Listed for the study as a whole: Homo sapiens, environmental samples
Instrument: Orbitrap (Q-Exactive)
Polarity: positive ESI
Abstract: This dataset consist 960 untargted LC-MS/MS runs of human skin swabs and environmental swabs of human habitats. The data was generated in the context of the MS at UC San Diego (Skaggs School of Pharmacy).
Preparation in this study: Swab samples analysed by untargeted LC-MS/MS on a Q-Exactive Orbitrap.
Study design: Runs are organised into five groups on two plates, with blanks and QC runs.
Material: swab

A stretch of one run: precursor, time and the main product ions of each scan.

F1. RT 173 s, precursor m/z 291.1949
95.0860	813
99.0444	999
107.0859	716
109.0652	814
119.0857	591
123.0806	880
125.0962	824
127.1120	845
139.0388	639
145.1014	571
149.0960	610
163.1116	781
251.0464	628
275.1058	779

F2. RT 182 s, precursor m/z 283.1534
81.0705	231
95.0496	290
95.0860	248
99.0444	733
101.0601	363
107.0859	239
109.0650	249
121.0286	235
137.0961	331
205.1220	505
223.1326	747
247.1327	535
265.1432	999
283.1567	588

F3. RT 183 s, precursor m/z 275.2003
93.0703	619
95.0860	529
99.0445	521
107.0858	633
109.1015	644
119.0856	488
123.0806	623
125.0598	464
125.0962	482
133.1012	590
135.0805	772
147.1167	610
149.0960	999
241.1467	512

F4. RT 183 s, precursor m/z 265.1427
93.0703	252
95.0496	266
99.0445	410
107.0859	223
109.0650	250
123.0805	288
145.1010	228
149.0961	258
191.1063	237
205.1221	237
231.1378	268
233.1145	330
249.1518	353
265.1414	999

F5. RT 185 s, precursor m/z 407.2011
95.0495	60
95.0860	50
99.0444	69
107.0859	69
109.0650	77
123.0807	61
125.0962	64
135.0804	45
153.0908	47
165.0907	52
251.1250	86
389.1909	74
391.2100	44
407.2023	999

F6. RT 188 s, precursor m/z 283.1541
93.0704	369
95.0860	387
99.0445	983
101.0600	405
107.0495	938
109.0651	484
137.0961	375
163.1116	466
183.1016	619
205.1223	524
223.1328	775
247.1329	619
265.1429	999
283.1570	515

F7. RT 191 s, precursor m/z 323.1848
93.0703	67
95.0496	73
95.0859	58
99.0445	116
107.0859	66
109.0651	86
123.0805	82
125.0962	69
135.0803	57
153.0909	58
181.0494	72
251.1616	66
305.1789	57
323.1820	999

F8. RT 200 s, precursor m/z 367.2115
93.0704	199
95.0496	140
95.0860	140
99.0445	999
99.0808	125
107.0858	145
109.0651	346
119.0858	115
123.0806	216
125.0599	172
137.0962	191
165.0908	320
183.1017	166
367.2099	583

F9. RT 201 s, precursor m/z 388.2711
76.0400	676
81.0705	738
95.0860	760
99.0445	999
107.0858	780
109.0650	574
125.0962	990
135.0804	565
137.0597	804
143.1067	746
167.0704	834
181.0493	996
209.0813	579
291.1960	629

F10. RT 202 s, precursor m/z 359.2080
83.0862	797
95.0860	686
97.1016	552
99.0445	936
107.0859	705
109.0650	633
111.0808	606
125.0598	590
125.0963	957
143.0720	804
167.0703	730
181.0497	644
209.1171	999
295.1907	773

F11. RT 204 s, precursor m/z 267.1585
81.0705	501
93.0704	421
95.0860	477
99.0445	765
107.0858	538
109.0652	381
121.1015	432
123.0806	481
173.0962	391
191.1066	494
209.1174	425
231.1379	402
249.1480	548
267.1568	999

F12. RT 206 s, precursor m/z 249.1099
85.0654	698
93.0704	999
99.0445	980
107.0494	703
107.0859	796
109.0652	746
123.0806	900
125.0965	657
131.0855	708
133.1012	678
145.1011	819
149.0961	777
173.0961	862
175.1117	796

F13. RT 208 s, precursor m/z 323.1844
81.0705	148
86.0970	155
91.0547	169
93.0704	188
95.0859	196
99.0444	201
107.0858	188
109.0651	209
119.0857	161
123.0806	236
133.1013	166
135.0804	250
145.1012	183
323.1823	999

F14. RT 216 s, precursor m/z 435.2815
95.0495	41
95.0860	46
99.0446	45
109.0653	44
109.1015	55
125.0963	61
167.0702	74
173.1174	78
209.0807	43
217.1467	48
275.1483	42
377.2309	77
417.2621	59
435.2803	999

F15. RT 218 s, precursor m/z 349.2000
93.0704	50
95.0860	51
99.0445	83
101.0601	99
107.0858	63
109.0651	51
123.0805	53
125.0963	48
149.0961	49
175.0731	68
183.1014	54
293.1741	46
333.2106	68
349.1983	999

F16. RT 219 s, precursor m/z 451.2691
125.0960	27
137.0596	27
165.0898	22
251.1251	57
309.1664	26
335.1824	383
336.1857	94
349.1988	27
377.1930	50
393.2242	139
394.2284	37
433.2576	67
434.2610	23
451.2676	999

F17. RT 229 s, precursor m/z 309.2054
81.0705	562
93.0704	667
95.0859	549
99.0444	941
107.0858	837
109.1015	792
121.1013	620
123.0805	758
125.0962	848
127.1118	729
149.0960	536
205.1222	671
291.1946	808
309.2090	999

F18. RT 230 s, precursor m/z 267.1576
81.0704	174
85.0653	119
93.0703	163
95.0860	164
99.0445	175
107.0859	187
109.0651	136
121.1014	148
123.0806	145
149.0979	116
209.1172	190
231.1382	133
249.1482	214
267.1564	999

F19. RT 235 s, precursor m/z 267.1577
81.0704	103
85.0653	94
93.0703	89
95.0859	128
99.0444	121
107.0859	128
109.1015	80
119.0858	86
123.0806	109
125.0961	97
209.1170	133
231.1379	81
249.1480	105
267.1563	999

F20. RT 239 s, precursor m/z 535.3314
95.0860	37
107.0860	39
109.0653	36
125.0962	61
137.0596	61
227.1273	51
251.1254	43
309.1666	68
335.1859	39
379.2099	37
419.2429	59
477.2867	44
517.3165	55
535.3286	999

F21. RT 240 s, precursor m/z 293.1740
81.0704	404
93.0704	463
95.0860	466
99.0445	551
99.0808	595
107.0859	530
119.0856	329
123.0806	390
125.0599	381
133.1012	408
147.1167	359
149.0960	349
275.2047	339
293.1774	999

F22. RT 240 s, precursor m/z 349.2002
81.0704	140
85.0654	128
93.0714	179
95.0496	177
95.0860	192
99.0455	237
107.0870	197
109.0652	229
119.0872	134
123.0805	170
125.0977	147
135.0822	141
333.2109	139
349.1990	999

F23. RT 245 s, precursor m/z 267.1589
81.0704	677
93.0704	533
95.0860	774
99.0445	898
107.0859	657
109.0653	501
109.1014	550
119.0870	484
121.1013	599
123.0805	498
231.1378	556
245.0694	570
249.1481	619
267.1617	999

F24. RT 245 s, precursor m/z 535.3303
93.0704	42
107.0858	49
109.0651	43
109.1013	40
123.0805	41
125.0962	83
137.0598	82
251.1260	37
309.1671	43
335.1822	63
419.2404	43
477.2852	39
517.3183	42
535.3281	999

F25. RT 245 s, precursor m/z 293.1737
81.0705	579
93.0704	626
95.0860	656
99.0445	567
99.0809	679
107.0858	807
109.0652	500
119.0857	496
123.0807	525
127.1119	523
149.0961	719
151.1117	565
209.1171	636
293.1773	999

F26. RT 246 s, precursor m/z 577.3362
83.0498	102
83.0862	77
95.0861	89
97.0652	102
107.0857	106
109.0652	84
111.0819	76
123.0804	104
125.0963	159
189.1125	79
213.1116	76
227.1270	79
463.2687	93
577.3353	999

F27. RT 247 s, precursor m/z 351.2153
81.0704	68
85.0654	62
93.0704	95
95.0495	66
95.0860	135
99.0444	107
107.0858	109
109.0652	70
109.1015	71
121.1014	63
123.0805	84
125.0963	72
149.0958	65
351.2139	999

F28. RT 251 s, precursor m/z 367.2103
81.0704	294
93.0703	301
95.0859	438
97.0653	224
99.0444	524
107.0858	392
109.0650	289
109.1013	247
121.1013	238
123.0806	239
125.0963	385
133.1013	225
135.0804	253
367.2155	999

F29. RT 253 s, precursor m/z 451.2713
81.0704	99
93.0703	117
95.0861	114
99.0443	128
107.0858	141
109.0649	123
109.1015	125
123.0805	107
125.0962	166
137.0598	148
227.1265	107
351.2139	149
433.2598	115
451.2721	999

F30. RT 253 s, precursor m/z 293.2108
81.0704	547
93.0703	822
95.0495	775
95.0859	599
99.0808	479
107.0858	641
109.1015	484
119.0857	468
123.0805	467
125.0962	454
127.1118	510
149.0961	460
151.1117	999
165.1272	462

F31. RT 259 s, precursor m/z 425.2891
240.2319	971
241.2352	999
242.2381	194
425.2906	60

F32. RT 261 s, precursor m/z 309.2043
81.0705	509
93.0703	517
95.0860	627
99.0445	860
105.0702	472
107.0494	572
107.0858	559
123.0805	536
133.0648	606
137.0597	620
162.0674	776
193.1223	477
291.1947	669
309.2089	999

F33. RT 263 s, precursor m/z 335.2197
81.0705	628
85.0653	547
93.0703	699
95.0859	942
107.0859	999
109.0651	596
109.1015	591
119.0855	532
121.1013	613
123.0805	672
125.0962	689
133.1011	560
151.1115	557
317.2151	727

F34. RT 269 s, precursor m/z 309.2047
81.0704	761
93.0703	717
95.0495	579
95.0860	999
99.0444	837
99.0808	612
107.0858	750
109.1015	605
123.0805	719
125.0962	733
135.0804	610
291.1997	863
293.2150	593
309.2090	710

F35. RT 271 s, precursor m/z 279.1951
81.0705	962
93.0703	402
95.0496	403
95.0859	822
99.0444	799
99.0809	424
107.0858	430
109.0651	475
109.1015	517
149.0232	402
151.1118	502
193.0857	384
263.1677	382
279.1991	999

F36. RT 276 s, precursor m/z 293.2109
81.0705	660
93.0704	548
95.0495	585
95.0860	658
107.0858	959
119.0857	480
121.1013	617
125.0962	688
133.1011	498
149.0960	617
151.1117	524
177.1637	591
275.2001	999
293.2151	753

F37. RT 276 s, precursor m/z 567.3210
81.0705	531
93.0704	595
95.0496	502
95.0862	619
99.0444	999
107.0859	737
109.0652	593
109.1015	545
123.0420	770
123.0805	547
125.0962	875
133.1011	480
227.1271	551
251.1250	645

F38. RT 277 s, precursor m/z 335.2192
81.0704	743
85.0653	585
93.0703	881
95.0860	867
105.0702	617
107.0859	999
109.1014	591
111.0820	631
119.0857	580
121.1014	588
123.0806	644
125.0961	959
151.1116	663
317.2157	612

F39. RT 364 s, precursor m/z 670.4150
89.0602	52
545.4020	999
546.4053	375
547.4077	54
589.4277	155
590.4315	181
591.4339	49

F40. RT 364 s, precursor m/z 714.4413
589.4280	999
590.4313	367
591.4340	53
633.4540	101
634.4576	89

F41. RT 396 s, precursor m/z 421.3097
85.0770	10
89.0607	14
110.0724	11
133.0873	20
152.9953	10
156.1397	9
180.9895	61
195.1252	9
309.1844	58
310.1936	9
357.2103	9
365.2468	175
366.2495	52
421.3094	999

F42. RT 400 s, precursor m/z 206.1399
97.0764	429
110.0716	397
112.0872	447
115.9644	526
122.0716	440
124.0870	498
137.0822	999
148.0869	488
163.0976	565
164.0928	651
165.1132	696
179.0926	443
189.1133	399
206.1430	915

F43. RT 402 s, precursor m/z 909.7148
81.0710	303
95.0869	262
99.0814	209
115.0768	255
117.0924	408
487.3827	133
766.6097	123
779.5875	234
780.6000	247
821.6436	264
822.6492	259
891.7239	335
892.7165	260
909.7139	999

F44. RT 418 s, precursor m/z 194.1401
85.0766	361
97.0765	396
109.0762	376
110.0717	521
111.0919	666
112.0873	825
135.0442	636
136.0868	999
149.0821	359
151.0995	338
152.1179	370
153.1133	496
177.1130	559
194.1426	615

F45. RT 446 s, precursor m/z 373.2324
90.9771	608
184.0810	30
327.1924	40
327.2268	999
328.2294	272
364.8360	34
373.2372	217

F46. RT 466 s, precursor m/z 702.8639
90.9771	417
158.9641	471
226.9513	999
227.9548	37
294.9385	74
362.9262	188
430.9128	54

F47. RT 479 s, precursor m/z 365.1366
84.9606	64
90.9772	629
142.9834	58
206.9310	206
220.9368	60
224.9415	123
232.9293	67
266.1211	64
310.8497	57
326.8210	86
338.8077	77
338.8451	76
343.8838	117
365.1357	999

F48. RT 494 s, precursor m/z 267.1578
95.0868	55
99.0452	61
125.0611	62
209.1191	55
216.8942	456
217.8918	41
220.8872	46
220.9083	139
226.8780	40
234.9020	245
243.8917	54
244.8858	999
245.8901	61
267.1568	443

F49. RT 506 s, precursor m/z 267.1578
84.9613	42
95.0867	48
99.0452	52
119.0863	46
149.0979	56
209.1184	74
216.8907	576
217.8946	71
220.9087	51
234.9013	299
243.8920	65
244.8856	999
245.8902	141
267.1609	620

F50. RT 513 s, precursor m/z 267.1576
81.0709	77
93.0708	68
125.0609	63
188.8971	67
191.1086	66
192.9126	72
209.1186	87
216.8905	687
234.9016	328
244.8853	999
245.8878	75
248.9045	68
249.1507	97
267.1563	812

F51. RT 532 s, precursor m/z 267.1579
99.0452	99
109.1025	94
188.8975	55
189.1292	59
209.1185	121
211.9484	56
216.8906	556
220.9098	77
234.9055	293
235.9080	63
244.8859	999
245.8886	109
249.1499	65
267.1562	795
